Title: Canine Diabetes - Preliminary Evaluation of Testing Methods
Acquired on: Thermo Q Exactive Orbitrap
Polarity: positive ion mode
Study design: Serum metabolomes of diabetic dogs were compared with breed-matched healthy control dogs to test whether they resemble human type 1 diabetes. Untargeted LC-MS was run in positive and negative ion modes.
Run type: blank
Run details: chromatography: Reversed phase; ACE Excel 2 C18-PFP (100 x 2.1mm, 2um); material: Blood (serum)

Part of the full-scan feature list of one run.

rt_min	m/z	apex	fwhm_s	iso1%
15.72	102.0658	9.9e4	11	-
15.72	84.0575	9.4e4	2	-
15.72	926.2683	1.6e5	23	64
15.73	924.2688	1.9e5	24	-
15.73	389.2676	1.2e5	4	-
15.73	235.2049	1.2e5	3	-
15.74	92.5031	3.0e5	1	-
15.75	81.5203	3.1e5	1	-
15.75	925.2695	1.7e5	24	-
15.75	89.0081	4.8e5	2	-
15.75	114.5179	1.1e5	5	-
15.75	78.9987	1.0e5	19	-
15.75	99.0135	9.8e4	6	-
15.76	91.0082	3.7e5	3	-
15.76	92.5031	3.3e5	5	-
15.77	85.0760	4.2e5	1	-
15.77	113.0704	1.3e5	1	-
15.77	84.0575	9.7e4	3	-
15.77	270.2782	2.8e5	3	23
15.78	81.5204	3.5e5	4	-
15.78	367.1879	2.2e5	3	-
15.79	85.0760	5.0e5	1	-
15.80	113.0704	2.4e5	1	-
15.80	70.9910	2.0e5	4	-
15.80	128.1181	1.2e5	6	-
15.80	140.0816	9.7e4	4	-
15.80	427.2445	4.5e5	3	-
15.80	92.0062	1.4e5	5	-
15.81	422.2889	4.2e5	3	28
15.81	405.2624	2.8e5	3	31
15.81	127.1115	4.4e5	3	13
15.81	91.0083	3.8e5	3	-
15.81	149.0228	1.1e5	4	-
15.82	89.0081	5.0e5	5	-
15.82	70.9910	2.0e5	2	-
15.82	428.2478	1.3e5	2	-
15.82	93.5030	9.8e4	4	-
15.83	84.0575	1.0e5	1	-
15.84	85.0760	4.4e5	1	7
15.84	89.5066	7.7e5	3	-
15.84	110.9878	2.9e5	7	-
15.84	81.5204	3.1e5	2	-
15.84	92.0060	1.3e5	2	-
15.84	78.9987	1.0e5	6	-
15.85	91.0083	3.9e5	5	-
15.85	110.8971	1.1e5	8	-
15.86	89.0081	5.0e5	3	-
15.86	111.9869	1.4e5	30	-
15.87	92.5031	3.5e5	5	-
15.87	113.0704	3.0e5	1	-
15.87	81.0447	1.4e5	2	-
15.87	111.1420	1.1e5	4	-
15.87	84.0576	9.3e4	2	-
15.87	114.5179	1.2e5	6	-
15.87	258.9106	1.3e5	111	-
15.88	110.9897	3.5e5	13	-
15.90	70.9909	1.8e5	2	-
15.91	93.5030	1.1e5	7	-
15.91	81.5204	3.2e5	3	-
15.92	113.0705	5.0e5	1	-
15.92	109.0225	5.0e5	17	-
15.92	128.1180	4.2e5	1	-
15.92	91.0083	4.0e5	3	-
15.92	103.0864	3.7e5	1	-
15.92	126.1025	3.4e5	1	-
15.92	140.0816	3.1e5	1	-
15.92	284.9100	3.1e5	205	-
15.92	122.0710	2.8e5	1	-
15.92	111.0912	2.6e5	1	-
15.92	128.0818	2.4e5	1	-
15.92	112.0864	1.7e5	1	-
15.92	153.1132	1.3e5	1	-
15.92	142.0974	1.2e5	1	-
15.92	115.0862	1.2e5	1	-
15.92	115.0502	1.0e5	1	-
15.92	130.0972	1.0e5	2	-
15.92	156.0764	9.6e4	2	-
15.92	103.0501	3.0e5	333	-
15.92	70.9909	2.1e5	1	-
15.92	92.5031	3.4e5	3	-
15.94	81.0447	2.4e5	10	-
15.94	87.0916	1.5e5	2	-
15.94	92.0063	1.3e5	5	-
15.96	92.0063	1.4e5	3	-
15.96	85.0760	6.8e5	2	-
15.96	103.0864	2.8e5	2	-
15.96	126.1025	2.0e5	2	-
15.96	128.0818	1.4e5	1	-
15.96	112.0865	9.2e4	1	-
15.97	93.5030	1.1e5	3	-
15.97	89.5066	7.4e5	3	-
15.98	113.0704	3.9e5	1	-
15.98	128.1180	2.6e5	3	-
15.98	140.0816	1.9e5	2	-
15.98	121.0152	1.2e5	14	-
15.98	102.0658	1.0e5	5	-
15.98	91.0084	4.0e5	6	-
15.98	78.9987	1.1e5	9	-
15.99	89.0081	4.6e5	5	-
15.99	81.5204	3.2e5	4	-
15.99	70.9910	2.2e5	9	-
15.99	112.0503	1.4e5	21	-
15.99	89.5066	7.5e5	2	-
15.99	85.0760	4.8e5	1	-
16.02	99.0552	4.1e5	1	-
16.02	103.0865	3.8e5	1	-
16.02	81.5204	2.8e5	2	-
16.02	112.0483	1.5e5	53	-
16.02	128.0818	1.3e5	2	-
16.02	98.0711	1.1e5	2	-
16.02	315.2521	6.9e5	3	-
16.02	113.0705	5.0e5	1	-
16.02	128.1181	4.3e5	2	-
16.02	126.1025	3.3e5	1	-
16.02	337.2338	2.8e5	4	20
16.02	112.0865	1.5e5	2	-
16.02	153.1133	1.1e5	1	-
16.02	142.0974	9.5e4	3	-
16.03	122.0710	2.7e5	2	-
16.03	140.0816	2.6e5	2	-
16.03	108.0684	1.2e5	1	-
16.03	123.0796	1.1e5	2	-
16.03	89.0081	4.5e5	5	-
16.03	332.2781	1.5e5	3	21
16.03	316.2554	1.4e5	4	-
16.04	84.0575	1.1e5	2	-
16.06	91.0083	3.8e5	1	-
16.06	81.5204	2.7e5	3	-
16.07	331.2832	2.4e5	3	-
16.07	235.1313	2.0e5	4	26
16.07	255.6446	4.2e5	3	30
16.07	91.0079	3.9e5	1	-
16.07	256.9151	2.9e5	145	-
16.08	85.0760	7.2e5	2	-
16.08	70.9910	2.1e5	2	-
16.08	256.6422	1.6e5	4	-
16.08	112.0503	1.3e5	4	-
16.08	255.2310	1.2e5	3	-
16.08	89.5066	7.7e5	2	-
16.08	282.2782	2.9e5	3	-
16.08	84.0576	9.2e4	1	-
16.09	389.2674	1.8e5	3	27
16.09	429.2600	1.5e5	3	32
16.10	113.0704	5.0e5	1	-
16.10	91.0083	3.8e5	2	-
16.10	128.1181	3.0e5	1	-
16.10	140.0817	2.1e5	1	-
16.10	126.1025	1.9e5	1	-
16.11	70.9909	1.9e5	1	-
16.12	92.0063	1.5e5	7	-
16.12	89.0081	4.5e5	2	-
16.12	93.5030	1.1e5	3	-
16.13	70.9910	2.0e5	1	-
16.13	427.2445	1.7e5	3	31
16.13	127.1115	5.0e5	3	-
16.13	422.2890	1.7e5	3	41
16.14	89.0081	4.4e5	2	-
16.15	114.5180	1.2e5	25	-
16.15	87.0915	1.2e5	3	-
16.15	128.1183	2.7e5	1	-
16.15	103.0864	2.3e5	3	-
16.15	126.1025	2.3e5	2	-
16.15	70.9910	2.1e5	2	-
16.15	140.0817	2.0e5	1	-
16.16	113.0705	3.5e5	1	-
16.16	102.0660	9.2e4	4	-
16.17	89.5066	7.8e5	5	-
16.17	89.0080	3.9e5	1	-
16.17	452.2392	3.7e5	29	32
16.17	436.2302	3.4e5	91	-
16.17	81.5204	3.0e5	5	-
16.18	92.5031	3.5e5	2	-
16.18	89.0081	4.8e5	1	-
16.18	99.0136	1.1e5	9	-
16.19	160.9825	1.9e5	133	-
16.19	93.5030	9.6e4	4	-
16.19	70.9910	1.9e5	2	-
16.20	113.0705	7.4e5	1	-
16.20	128.1181	5.3e5	1	-
16.20	103.0865	4.2e5	1	-
16.20	126.1025	3.5e5	1	-
16.20	140.0817	3.0e5	1	-
16.20	128.0818	2.0e5	1	-
16.20	87.0916	1.9e5	2	-
16.20	112.0865	1.8e5	2	-
16.20	163.0975	1.5e5	4	-
16.20	123.0795	1.4e5	3	-
16.20	108.0684	1.4e5	1	-
16.20	153.1133	1.2e5	2	-
16.20	142.0974	1.0e5	4	-
16.20	101.0345	1.0e5	3	-
16.20	156.0765	9.4e4	2	-
16.21	89.0081	4.3e5	1	-
16.21	111.9864	1.3e5	10	-
16.21	102.0660	9.6e4	3	-
16.21	109.0226	4.9e5	2	-
16.21	141.9830	3.1e5	221	-
16.21	91.0084	4.0e5	7	-
16.21	81.5204	3.2e5	3	-
16.22	92.5032	3.7e5	8	-
